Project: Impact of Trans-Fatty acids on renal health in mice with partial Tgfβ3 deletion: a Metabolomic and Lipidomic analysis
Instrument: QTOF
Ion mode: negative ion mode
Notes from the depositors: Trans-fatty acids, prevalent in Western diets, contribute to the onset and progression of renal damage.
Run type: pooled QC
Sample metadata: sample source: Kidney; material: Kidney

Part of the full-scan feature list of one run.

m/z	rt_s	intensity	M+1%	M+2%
231.966	48	2.0e3	-	-
344.111	48	2.0e3	-	-
156.892	48	1.9e3	-	-
148.006	48	1.8e3	-	-
201.054	48	1.7e3	-	-
144.066	48	1.7e3	-	-
150.906	48	1.6e3	-	-
171.945	48	1.6e3	-	-
315.095	48	1.6e3	-	-
155.951	48	1.6e3	-	-
124.873	48	1.5e3	-	-
362.934	48	1.4e3	-	-
376.066	48	1.4e3	-	-
173.082	48	1.3e3	-	-
251.994	48	1.3e3	-	-
225.016	48	1.2e3	-	-
143.951	48	1.2e3	-	-
133.904	48	1.2e3	-	-
570.172	48	1.2e3	-	-
120.897	48	1.2e3	-	-
223.931	48	1.2e3	-	-
228.985	48	1.1e3	-	-
105.018	48	1.0e3	-	-
1008.010	48	1.0e3	-	-
180.917	49	3.1e3	-	-
313.100	49	3.0e3	-	-
201.038	49	2.8e3	-	-
118.899	49	2.6e3	-	-
157.012	49	2.4e3	-	-
794.949	49	2.0e3	-	-
172.098	49	1.7e3	-	-
125.097	49	1.6e3	-	-
730.954	49	1.5e3	-	-
93.909	49	1.3e3	-	-
92.902	49	1.2e3	-	-
207.067	49	1.0e3	-	-
230.986	50	3.2e3	-	-
196.025	50	3.0e3	-	-
126.936	50	2.6e3	-	-
414.164	50	2.4e3	-	-
